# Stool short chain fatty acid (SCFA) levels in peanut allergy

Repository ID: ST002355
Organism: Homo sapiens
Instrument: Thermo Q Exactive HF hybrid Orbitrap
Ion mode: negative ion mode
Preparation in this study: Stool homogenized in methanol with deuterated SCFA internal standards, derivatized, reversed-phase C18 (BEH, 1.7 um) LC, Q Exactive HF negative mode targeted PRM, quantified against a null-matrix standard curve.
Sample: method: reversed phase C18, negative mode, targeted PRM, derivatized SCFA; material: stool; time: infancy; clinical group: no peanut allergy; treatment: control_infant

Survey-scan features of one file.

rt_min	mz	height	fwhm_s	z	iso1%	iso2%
9.77	361.013	9.5e3	11	-	-	-
9.77	187.941	7.6e3	4	-	-	-
9.77	250.145	8.4e3	4	-	-	-
9.77	375.878	7.8e3	5	-	-	-
9.77	257.022	6.7e3	3	-	-	-
9.78	187.888	9.4e3	13	-	-	-
9.78	212.998	8.2e3	10	-	-	-
9.78	160.841	7.6e3	5	-	-	-
9.78	204.989	7.6e3	5	-	-	-
9.78	242.875	6.5e3	4	-	-	-
9.78	307.891	6.4e3	4	-	-	-
9.78	164.928	1.1e4	6	-	-	-
9.78	193.926	8.8e3	21	-	-	-
9.78	466.997	8.6e3	11	-	-	-
9.78	258.981	8.3e3	4	-	-	-
9.78	217.009	7.8e3	7	-	-	-
9.78	435.028	7.0e3	7	-	-	-
9.78	176.951	7.0e3	3	-	-	-
9.79	443.257	3.0e4	3	1	25	37
9.79	377.024	9.7e3	16	-	-	-
9.79	382.995	8.7e3	7	-	-	-
9.79	225.015	2.8e4	27	-	-	-
9.79	375.239	1.5e4	4	-	-	-
9.79	355.141	1.0e4	2	-	-	-
9.79	350.858	8.4e3	4	-	-	-
9.80	195.005	8.2e3	6	-	-	-
9.80	208.072	7.7e3	4	-	-	-
9.80	461.007	6.8e3	3	-	-	-
9.80	216.993	1.5e4	52	-	-	-
9.80	230.989	1.1e4	8	-	-	-
9.80	208.984	7.9e3	3	-	-	-
9.80	242.986	7.3e3	3	-	-	-
9.81	329.233	8.7e3	3	-	-	-
9.81	249.019	6.5e3	2	-	-	-
9.82	245.005	8.0e3	4	-	-	-
9.82	186.998	6.2e3	2	-	-	-
9.82	235.990	2.0e4	8	-	-	-
9.82	329.007	9.0e3	18	-	-	-
9.83	174.926	7.0e3	2	-	-	-
9.83	346.997	6.2e3	2	-	-	-
9.83	221.903	7.3e3	2	-	-	-
9.83	172.829	7.2e3	2	-	-	-
9.83	216.013	6.9e3	3	-	-	-
9.84	291.027	8.6e3	5	-	-	-
9.84	429.000	7.8e3	6	-	-	-
9.84	281.042	7.4e3	2	-	-	-
9.84	333.938	7.3e3	2	-	-	-
9.84	299.052	9.2e3	27	-	-	-
9.84	187.038	8.0e3	4	-	-	-
9.84	215.013	7.2e3	2	-	-	-
9.85	366.979	2.5e4	3	-	-	-
9.85	271.086	1.7e4	3	-	-	-
9.85	246.164	1.5e4	11	-	-	-
9.85	273.001	1.3e4	17	-	-	-
9.85	230.987	9.2e3	3	-	-	-
9.85	236.995	7.5e3	4	-	-	-
9.85	199.000	7.3e3	5	-	-	-
9.85	449.024	6.4e3	2	-	-	-
9.85	290.987	7.8e3	3	-	-	-
9.85	235.003	7.5e3	3	-	-	-
9.85	153.868	6.8e3	6	-	-	-
9.86	338.076	1.9e4	3	-	-	-
9.86	224.979	1.3e4	17	-	-	-
9.86	215.129	9.0e3	8	-	-	-
9.86	260.004	7.5e3	6	-	-	-
9.86	409.031	6.5e3	2	-	-	-
9.86	396.994	8.4e3	5	-	-	-
9.86	459.048	8.0e3	5	-	-	-
9.86	453.019	7.3e3	4	-	-	-
9.86	461.007	7.2e3	3	-	-	-
9.86	242.875	7.0e3	3	-	-	-
9.86	322.887	6.8e3	4	-	-	-
9.86	344.979	2.5e4	14	-	-	-
9.86	368.977	2.0e4	3	-	-	-
9.86	329.007	1.0e4	16	-	-	-
9.86	155.873	1.0e4	24	-	-	-
9.86	316.094	1.0e4	2	-	-	-
9.86	375.878	7.9e3	8	-	-	-
9.87	267.909	8.2e3	3	-	-	-
9.87	219.845	7.2e3	5	-	-	-
9.87	242.989	9.8e3	21	-	-	-
9.87	249.019	9.4e3	4	-	-	-
9.87	156.894	8.0e3	1	-	-	-
9.87	434.991	7.7e3	5	-	-	-
9.87	360.993	7.3e3	2	-	-	-
9.87	259.020	7.2e3	3	-	-	-
9.87	243.947	6.8e3	2	-	-	-
9.87	299.012	6.2e3	2	-	-	-
9.88	287.906	7.3e3	2	-	-	-
9.88	188.887	1.0e4	28	-	-	-
9.88	162.998	8.0e3	3	-	-	-
9.88	445.012	7.8e3	3	-	-	-
9.88	199.000	7.8e3	7	-	-	-
9.89	296.890	1.1e4	30	-	-	-
9.89	208.072	9.6e3	4	-	-	-
9.89	279.026	7.3e3	2	-	-	-
9.89	324.017	6.8e3	2	-	-	-
9.89	379.156	7.6e3	1	-	-	-
9.90	262.995	1.3e4	22	-	-	-
9.90	184.889	8.5e3	2	-	-	-
9.90	176.951	7.7e3	3	-	-	-
9.90	150.946	5.8e3	4	-	-	-
9.90	248.080	1.0e4	21	-	-	-
9.90	247.984	9.5e3	11	-	-	-
9.90	159.981	8.8e3	8	-	-	-
9.90	196.984	8.5e3	2	-	-	-
9.90	258.981	7.8e3	4	-	-	-
9.90	166.926	9.8e3	5	-	-	-
9.90	234.983	9.0e3	3	-	-	-
9.90	433.048	7.3e3	2	-	-	-
9.91	207.005	1.1e4	10	-	-	-
9.91	172.829	8.3e3	11	-	-	-
9.91	242.986	7.5e3	2	-	-	-
9.91	407.035	7.4e3	2	-	-	-
9.91	330.899	6.8e3	4	-	-	-
9.91	375.009	6.7e3	6	-	-	-
9.91	181.976	1.4e4	84	-	-	-
9.91	247.924	7.5e3	4	-	-	-
9.91	195.005	7.4e3	4	-	-	-
9.91	197.075	6.4e3	3	-	-	-
9.91	207.984	6.2e3	2	-	-	-
9.92	293.023	8.2e3	5	-	-	-
9.92	217.009	7.6e3	8	-	-	-
9.92	199.002	7.4e3	2	-	-	-
9.92	159.893	7.3e3	3	-	-	-
9.92	409.030	7.2e3	3	-	-	-
9.92	295.001	9.2e3	3	-	-	-
9.92	367.024	7.9e3	1	-	-	-
9.92	200.919	6.1e3	3	-	-	-
9.93	375.239	1.2e4	3	-	-	-
9.93	304.915	9.5e3	29	-	-	-
9.93	214.993	9.2e3	20	-	-	-
9.93	185.027	8.6e3	4	-	-	-
9.93	269.002	8.2e3	5	-	-	-
9.93	342.008	7.5e3	2	-	-	-
9.94	186.998	7.3e3	4	-	-	-
9.94	270.981	1.3e4	10	-	-	-
9.94	377.044	9.1e3	23	-	-	-
9.94	215.013	8.3e3	7	-	-	-
9.94	375.029	8.0e3	5	-	-	-
9.94	360.993	7.9e3	3	-	-	-
9.94	234.158	7.4e3	5	-	-	-
9.94	473.005	7.2e3	3	-	-	-
9.94	207.877	6.0e3	2	-	-	-
9.95	174.914	8.1e3	10	-	-	-
9.95	156.894	7.5e3	3	-	-	-
9.96	164.928	1.3e4	6	-	-	-
9.96	483.297	1.2e4	2	-	-	-
9.96	230.989	9.6e3	5	-	-	-
9.96	457.032	7.9e3	4	-	-	-
9.96	328.987	7.2e3	4	-	-	-
9.96	248.999	8.8e3	3	-	-	-
9.96	461.007	7.4e3	3	-	-	-
9.96	224.995	1.3e4	42	-	-	-
9.96	303.218	1.1e4	2	-	-	-
9.96	392.005	1.1e4	56	-	-	-
9.96	232.935	8.3e3	2	-	-	-
9.96	229.901	6.9e3	3	-	-	-
9.97	187.038	8.1e3	2	-	-	-
9.97	459.047	7.6e3	5	-	-	-
9.97	176.951	7.5e3	2	-	-	-
9.97	322.977	1.5e4	27	-	-	-
9.97	262.995	1.4e4	6	-	-	-
9.97	353.093	1.3e4	3	-	-	-
9.97	307.087	1.1e4	3	-	-	-
9.98	251.092	1.1e4	8	-	-	-
9.98	311.834	9.9e3	35	-	-	-
9.98	405.001	8.5e3	7	-	-	-
9.98	322.887	8.2e3	6	-	-	-
9.98	281.026	8.0e3	3	-	-	-
9.98	236.979	9.0e3	14	-	-	-
9.98	213.104	8.2e3	6	-	-	-
9.98	343.023	7.5e3	2	-	-	-
9.98	250.145	7.1e3	3	-	-	-
9.99	279.026	8.2e3	6	-	-	-
9.99	336.176	1.5e4	5	-	-	-
9.99	409.030	8.8e3	3	-	-	-
9.99	251.051	8.6e3	9	-	-	-
9.99	271.037	8.5e3	8	-	-	-
10.00	322.998	3.1e4	10	-	-	-
10.00	453.286	1.2e4	3	-	-	-
10.00	185.027	8.0e3	1	-	-	-
10.00	160.841	7.9e3	2	-	-	-
10.00	235.003	7.1e3	2	-	-	-
10.00	199.001	7.0e3	3	-	-	-
10.00	294.986	7.7e3	2	-	-	-
10.00	333.938	7.4e3	5	-	-	-
10.00	242.875	7.1e3	2	-	-	-
10.00	256.939	6.4e3	3	-	-	-
10.01	282.954	1.0e4	9	-	-	-
10.01	254.990	1.0e4	47	-	-	-
10.01	269.002	8.7e3	4	-	-	-
10.01	475.022	7.9e3	5	-	-	-
10.01	208.072	7.5e3	2	-	-	-
10.01	160.892	7.0e3	2	-	-	-
10.01	230.986	6.8e3	2	-	-	-
10.02	375.029	7.4e3	3	-	-	-
10.02	159.981	7.4e3	4	-	-	-
10.02	377.024	9.0e3	11	-	-	-
10.02	302.991	8.7e3	5	-	-	-
